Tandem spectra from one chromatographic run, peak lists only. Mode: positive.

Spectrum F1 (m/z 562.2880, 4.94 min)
strong (>30%): 559.312 482.328 464.322 446.308 428.294 337.255
medium (5-30%): 544.309 483.331 465.314 443.310 436.302 431.316 430.295 429.301 413.302 338.254 241.190 199.150 159.114 126.023 92.055 75.028

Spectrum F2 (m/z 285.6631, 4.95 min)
strong (>30%): 272.154 263.148 260.142 251.138 242.135 233.130 224.123 215.120
medium (5-30%): 274.153 269.158 254.148 249.082 238.173 225.125 206.112 200.101 197.106 187.083 173.130 157.101 109.100 96.087

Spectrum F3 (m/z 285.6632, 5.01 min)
strong (>30%): 260.144 251.140 242.132 233.128 224.124 215.116
medium (5-30%): 283.158 274.157 272.153 271.120 269.108 263.149 245.138 226.118 225.127 216.814 206.115 202.109 181.086 176.075 175.022 169.088

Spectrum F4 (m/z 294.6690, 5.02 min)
strong (>30%): 251.176 236.165 232.107 195.118 169.101 145.101 131.082
medium (5-30%): 282.156 277.217 259.203 254.151 246.098 237.165 205.095 197.135 186.091 185.134 180.095 168.106 164.063 134.105 91.054

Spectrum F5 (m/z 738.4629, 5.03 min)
strong (>30%): 330.172
medium (5-30%): 373.271 355.260 332.169 331.173 313.170 312.167 297.188 279.228 226.132 225.131 209.159 203.107 180.100
weak (<5%): 609.822 374.267 333.161 303.165 297.245 295.128 172.927 135.173

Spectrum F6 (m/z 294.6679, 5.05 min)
strong (>30%): 251.179 249.192 241.119 237.973 237.162 236.153 225.079 223.104 207.092 196.119 195.116 185.133 184.092 181.097 172.047 169.064 165.072 161.132 154.124 145.100 95.085 90.948

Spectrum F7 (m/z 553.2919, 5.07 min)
strong (>30%): 553.294
medium (5-30%): 551.329 527.231 463.211 457.329 447.258 446.198 445.207 381.314 373.289 369.237 355.200 177.130 160.040 157.103 145.098 144.085 131.084 104.049
weak (<5%): 550.284 464.230 142.025

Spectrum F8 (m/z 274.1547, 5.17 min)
strong (>30%): 272.152 263.151 233.129 227.125 224.121 209.116 183.085 163.111 95.086
medium (5-30%): 265.262 260.142 251.135 235.111 224.103 220.047 215.120 201.111 185.007 164.075 135.114 133.100 131.079

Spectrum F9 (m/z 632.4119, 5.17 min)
strong (>30%): 632.413 447.240
medium (5-30%): 448.242 429.233 411.216 373.273 355.261
weak (<5%): 623.915 465.256 446.782 446.286 430.235 418.269 391.275 374.273 356.267 337.244 327.154 303.163 289.218 265.135 159.117

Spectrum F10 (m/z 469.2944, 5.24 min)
strong (>30%): 447.242 446.781 446.279 437.275
medium (5-30%): 467.261 465.251 457.788 449.284 448.779 448.242 447.282 446.221 437.773 431.274 430.233 429.230 428.770 428.269 419.261 373.271 371.254 355.261

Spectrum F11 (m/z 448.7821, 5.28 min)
strong (>30%): 447.237 446.785 446.281 437.270 428.267 355.263
medium (5-30%): 438.270 437.774 436.270 431.232 430.249 429.228 428.768 419.261 411.213 410.259 401.246 391.282 373.269 159.114 135.114 131.086

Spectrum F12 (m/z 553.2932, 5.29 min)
strong (>30%): 553.292
weak (<5%): 551.402 551.320 550.342 538.334 527.229 509.212 502.305 445.206 355.262 331.188 274.106 243.145 164.035 161.133 145.096 144.099 130.085 129.071 123.115 105.072 85.030

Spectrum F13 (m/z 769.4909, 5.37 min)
strong (>30%): 279.230
medium (5-30%): 373.275 355.262 280.233
weak (<5%): 405.258 405.172 391.285 344.189 223.164 209.152 205.161 137.132 135.118

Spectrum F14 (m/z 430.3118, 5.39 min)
strong (>30%): 430.314
medium (5-30%): 428.298 428.248 412.246 395.297 393.276 135.117 85.030
weak (<5%): 393.254 351.214 338.135 326.087 294.250 229.156 209.193 197.132 191.177 180.120 163.144 143.109 93.066 85.090

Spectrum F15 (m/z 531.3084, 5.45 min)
strong (>30%): 531.308
medium (5-30%): 529.351 529.296 528.376 528.326 509.252 495.305 481.246 317.170 309.207 280.170 267.139 229.160 187.146 164.033 145.103 130.050 123.116
weak (<5%): 529.195 512.333 218.112 145.067

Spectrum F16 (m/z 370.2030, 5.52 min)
strong (>30%): 355.262 147.117 133.101
medium (5-30%): 261.185 259.174 249.181 247.167 245.147 231.173 221.156 213.161 189.164 161.128 159.116 145.100 143.063 139.119 122.025 119.086 107.087 105.071 93.070

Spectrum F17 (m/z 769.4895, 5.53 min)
strong (>30%): 374.277 373.271 355.264 279.231
medium (5-30%): 391.293 356.267 280.238 247.166 211.148 137.132
weak (<5%): 405.168 357.198 337.252 273.179 227.180 224.178 223.167 195.140 173.130 131.086 95.088 81.068

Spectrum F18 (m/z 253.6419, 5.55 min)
strong (>30%): 251.733 251.141 242.171 242.134 233.132 224.125 215.118 184.090
medium (5-30%): 245.143 242.103 232.119 223.102 214.111 213.162 208.153 193.124 193.040 183.091 182.049 179.083 154.080 153.056

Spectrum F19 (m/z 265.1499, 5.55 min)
strong (>30%): 224.123
medium (5-30%): 263.147 254.143 251.141 245.138 242.137 241.126 233.128 233.101 226.125 225.124 221.080 215.116 206.115 203.055 200.158 187.091 183.080 169.071 162.088 159.117 106.064

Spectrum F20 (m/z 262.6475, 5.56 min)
strong (>30%): 261.125 254.145 251.142 242.131 233.128 224.122 206.113
medium (5-30%): 253.130 245.135 223.133 215.120 208.949 205.117 199.145 198.091 194.806 194.095 187.106 183.081 174.086 170.077 159.115

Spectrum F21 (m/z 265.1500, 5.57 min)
strong (>30%): 263.149 254.144 242.134 233.130 224.122
medium (5-30%): 254.198 234.133 232.127 225.126 223.082 215.116 211.062 203.102 199.059 193.043 191.095 177.089 176.075 170.077 159.115 133.036 121.039

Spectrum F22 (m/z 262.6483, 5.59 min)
strong (>30%): 261.125 242.132 233.129 224.125 224.102 206.114
medium (5-30%): 251.146 244.884 223.116 221.063 219.149 215.120 211.149 205.072 203.036 199.149 183.083 174.034 170.077 147.114 133.104 105.068

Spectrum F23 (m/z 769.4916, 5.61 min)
strong (>30%): 374.276 373.274 355.261 279.230
medium (5-30%): 409.289 402.194 391.277 359.182 358.212 356.653 356.265 337.245 336.239 273.183 245.152 227.143 211.154 209.155 187.148 175.135 163.146 159.114

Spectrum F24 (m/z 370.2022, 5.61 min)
strong (>30%): 355.262
medium (5-30%): 370.204 261.184 247.167 245.150 213.163 211.149 159.116 147.120 145.099 133.100 119.085
weak (<5%): 356.263 337.248 319.245 254.198 199.146 195.137 189.162 173.134 161.129 157.101

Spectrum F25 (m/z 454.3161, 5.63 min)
strong (>30%): 454.315
medium (5-30%): 452.240 452.178 451.302 435.159 378.083 304.177 293.200 272.209 263.109 231.124 221.112 205.138 163.147 149.127 147.113 137.090 135.115 124.122 119.088 97.107 84.081

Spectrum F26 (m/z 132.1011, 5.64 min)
strong (>30%): 132.099 86.098
medium (5-30%): 119.045 112.033 87.103

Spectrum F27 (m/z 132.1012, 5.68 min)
strong (>30%): 132.102 86.097

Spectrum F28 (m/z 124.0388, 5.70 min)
strong (>30%): 124.039
medium (5-30%): 107.065

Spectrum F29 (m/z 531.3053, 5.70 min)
strong (>30%): 531.309 415.323 413.299 397.310
medium (5-30%): 529.341 529.299 528.367 511.253 494.262 430.232 416.323 414.313 395.289 310.213 309.204 253.083 231.175 215.175 213.165 177.135 157.101 107.082

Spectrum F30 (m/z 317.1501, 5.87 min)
strong (>30%): 180.101 137.057
medium (5-30%): 306.145 304.152 303.174 299.257 280.768 280.209 258.052 256.126 255.114 254.109 241.062 240.048 224.059 222.036 218.192 206.047 189.160 181.105 125.062 120.082

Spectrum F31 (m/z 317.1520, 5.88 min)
strong (>30%): 180.099 178.053 137.061
medium (5-30%): 309.092 305.178 303.171 296.727 281.244 280.264 275.130 265.125 243.168 240.055 223.076 222.041 218.048 157.087 151.034 149.133 138.061 125.059 123.048

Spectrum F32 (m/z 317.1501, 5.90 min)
strong (>30%): 280.260 242.070 180.102 137.061
medium (5-30%): 315.160 303.166 298.272 271.243 270.181 253.195 248.242 240.042 237.121 224.056 204.049 196.067 181.101 179.779 179.083 175.111 167.046 84.081

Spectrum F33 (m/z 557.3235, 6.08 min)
strong (>30%): 557.327
medium (5-30%): 555.308 335.221 274.108
weak (<5%): 555.355 554.328 554.251 540.333 519.331 496.969 489.208 441.333 380.180 336.230 242.118 203.112 164.041 162.019 143.072 135.078 130.085 85.028

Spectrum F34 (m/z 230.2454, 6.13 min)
strong (>30%): 230.245
medium (5-30%): 209.175 208.089 187.136 185.104 131.081

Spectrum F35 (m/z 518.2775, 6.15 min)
strong (>30%): 495.266 467.265 432.246 413.237
medium (5-30%): 516.330 516.284 515.372 515.323 515.295 511.250 499.283 498.279 497.265 496.258 468.269 456.346 450.251 449.262 431.245 395.227 392.270 391.283

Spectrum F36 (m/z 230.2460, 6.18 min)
strong (>30%): 230.247
medium (5-30%): 212.235 149.102 135.073

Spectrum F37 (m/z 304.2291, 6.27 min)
strong (>30%): 287.204
medium (5-30%): 304.233 295.154 288.212 285.137 281.120 261.116 239.116 237.130 227.203 225.218 223.062 209.186 208.129 191.179 187.089 180.098 153.129 151.109 149.129 135.044 113.055

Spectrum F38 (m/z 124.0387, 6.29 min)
strong (>30%): 124.039
weak (<5%): 84.959

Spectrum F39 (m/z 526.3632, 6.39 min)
strong (>30%): 142.026
medium (5-30%): 526.365 523.367 404.182 385.350 368.341 367.330 245.159 213.165 135.119
weak (<5%): 524.319 472.250 413.296 386.342 303.192 285.257 249.169 205.167 191.175 185.129 163.144 147.111

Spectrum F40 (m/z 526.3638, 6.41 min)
strong (>30%): 142.025
medium (5-30%): 524.296 523.345 523.292 522.283 508.277 489.337 390.814 385.340 368.334 355.335 355.248 278.101 215.112 201.167 185.148 175.147 164.150 161.132 149.089 135.115 133.098

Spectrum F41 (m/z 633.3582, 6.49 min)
strong (>30%): 633.355
medium (5-30%): 630.368 630.296 599.374 572.314 536.237 533.322 505.273 451.210 443.292 330.172 263.128 164.035 144.100
weak (<5%): 554.241 482.204 419.189 320.317 265.113 243.216 177.080 170.142

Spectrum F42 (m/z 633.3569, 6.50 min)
strong (>30%): 633.359
medium (5-30%): 631.426 631.379 631.302 630.392 589.314 537.237 536.230 520.259 506.289 493.349 379.198 367.247 352.159 298.276 217.195 159.120 147.117 130.084 130.049 126.019 107.052

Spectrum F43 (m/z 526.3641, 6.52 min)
strong (>30%): 142.025
medium (5-30%): 385.344 367.332 147.116
weak (<5%): 229.196 149.132 135.117 134.102 123.120

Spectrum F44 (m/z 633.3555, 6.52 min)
strong (>30%): 633.354
medium (5-30%): 631.381 536.228 317.055 301.151 177.084 163.149 130.048 122.027 81.070
weak (<5%): 631.284 630.411 625.353 614.353 611.864 517.351 427.250 331.159 330.173 231.164 209.999 145.100

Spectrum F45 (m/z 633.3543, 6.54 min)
strong (>30%): 633.356
medium (5-30%): 631.434 631.399 631.306 631.264 630.360 614.349 557.228 536.234 500.207 330.170 299.072 290.162 233.068 144.102 130.047 122.028
weak (<5%): 596.312 571.751 482.263 215.020 81.070

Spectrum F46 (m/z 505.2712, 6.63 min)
strong (>30%): 505.276 503.371 179.045 162.024
medium (5-30%): 503.270 489.293 489.247 488.335 485.323 485.282 411.240 340.222 295.099 279.165 199.144 166.043 135.119 133.100 131.088 121.064 95.088 79.055

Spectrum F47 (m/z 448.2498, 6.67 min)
strong (>30%): 448.252 122.028
medium (5-30%): 446.357 445.285 443.236 429.294 415.314 397.300 285.238 264.298 186.134 185.130 159.111 157.105 155.086 145.099 144.092 123.081 119.086 107.084 95.087 91.054

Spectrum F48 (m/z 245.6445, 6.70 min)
strong (>30%): 243.141 234.136 233.130 225.133
medium (5-30%): 237.135 237.017 236.084 229.147 211.143 185.126 184.093 182.085 171.044 162.099 149.130 142.999 133.105 128.075 124.097 105.043 95.084 81.071

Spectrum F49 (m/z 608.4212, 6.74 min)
strong (>30%): 608.420 431.248 357.278
medium (5-30%): 605.361 599.911 599.422 467.265 450.261 449.256 447.240 433.255 432.251 414.240 413.232 412.776 412.266 395.226 394.252 358.280 243.207 201.166 147.118

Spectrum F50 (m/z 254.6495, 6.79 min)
strong (>30%): 234.136 225.131
medium (5-30%): 246.146 243.142 242.116 233.127 225.097 225.050 215.112 212.101 198.108 197.094 188.093 184.096 173.077 170.080 161.132 161.112 147.115 107.086 96.089 93.073

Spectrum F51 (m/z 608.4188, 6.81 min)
strong (>30%): 608.415 449.260 357.280
medium (5-30%): 606.453 606.400 605.345 483.325 450.258 447.243 431.245 413.232 395.236 394.275 358.287 339.258 285.242 211.206 199.147 175.112 133.103 103.041 85.027

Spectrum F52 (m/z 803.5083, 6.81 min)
strong (>30%): 415.280 347.254 329.243
medium (5-30%): 608.928 608.415 433.290 416.288 413.263 411.265 411.219 410.324 410.267 358.282 357.278 348.262 330.248 308.262 307.261
weak (<5%): 412.217 409.246 408.306 355.268

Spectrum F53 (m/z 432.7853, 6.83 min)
strong (>30%): 431.247 421.281 413.237 412.772 412.270 357.278
medium (5-30%): 421.243 415.200 411.267 403.264 397.299 396.235 395.223 394.262 385.321 369.232 323.194 231.136 221.150 207.133 162.018 132.049

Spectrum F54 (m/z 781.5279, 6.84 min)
strong (>30%): 357.276 307.261
medium (5-30%): 375.284 358.279 339.266 321.259 308.264 261.221 243.212 215.178 149.133
weak (<5%): 767.590 393.300 376.287 275.198 201.164 195.135 189.160 187.148 151.146 137.129 133.102

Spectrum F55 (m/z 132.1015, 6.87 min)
strong (>30%): 132.103 86.097
medium (5-30%): 113.965
weak (<5%): 87.104 86.072

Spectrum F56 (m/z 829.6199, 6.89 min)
strong (>30%): 440.276 357.277 299.257
medium (5-30%): 829.618 441.278 437.191 422.270 419.312 401.304 383.293 375.289 358.282 355.260 337.254 308.266 307.261 300.262 161.131
weak (<5%): 433.203 384.294 376.296 163.149

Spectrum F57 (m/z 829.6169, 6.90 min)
strong (>30%): 440.276 357.276 299.257
medium (5-30%): 441.280 437.186 422.262 419.312 401.303 383.294 358.280 308.273 307.261 300.254
weak (<5%): 435.199 420.321 402.309 369.237 355.265 337.250 329.242 282.277 268.264

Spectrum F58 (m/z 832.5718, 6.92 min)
strong (>30%): 440.275 299.258
medium (5-30%): 442.276 441.276 422.261 401.311 383.293 357.278 300.263
weak (<5%): 437.198 433.194 420.314 419.313 358.276 282.275 268.259 216.060

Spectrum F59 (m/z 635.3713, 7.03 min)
strong (>30%): 635.369
medium (5-30%): 633.403 633.354 536.227 317.066 313.271 227.181 147.117 144.100 130.085 85.030
weak (<5%): 632.371 621.373 603.294 484.251 457.227 274.106 244.141 161.142 160.041 151.141 132.099

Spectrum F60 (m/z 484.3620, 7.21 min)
strong (>30%): 484.361
medium (5-30%): 482.324 313.276 277.220
weak (<5%): 482.245 469.286 451.256 425.203 303.259 299.265 278.219 259.211 184.071 177.127 177.020 166.071 161.137 151.107 149.134 149.097 121.100 85.029

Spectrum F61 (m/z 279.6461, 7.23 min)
strong (>30%): 271.135 251.126 246.982 239.236 226.941 216.983 199.124 184.069 167.095 167.045 163.145 154.943 141.001 139.111 137.097 123.117 118.918 112.992 111.122 109.101 95.086
medium (5-30%): 259.162

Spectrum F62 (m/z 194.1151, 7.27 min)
strong (>30%): 194.118
medium (5-30%): 176.102 173.109 159.118 152.130 152.087 142.975 135.104 135.044

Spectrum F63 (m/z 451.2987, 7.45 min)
strong (>30%): 313.270
medium (5-30%): 436.283 393.240 314.273 282.278 179.047
weak (<5%): 437.283 239.236 216.061 173.023 155.010

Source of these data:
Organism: Mus musculus
Mass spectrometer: maXis
Preparation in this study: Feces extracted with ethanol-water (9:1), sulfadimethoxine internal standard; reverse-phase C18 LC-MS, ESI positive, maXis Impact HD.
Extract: ethanol-water (9:1)
Strain: C57Bl/6
Antibiotics: none
Material: feces
Method: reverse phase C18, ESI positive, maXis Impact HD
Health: FVB, NASH driven HCC
Treatment: high-fat diet
Time: 5 months
Dataset: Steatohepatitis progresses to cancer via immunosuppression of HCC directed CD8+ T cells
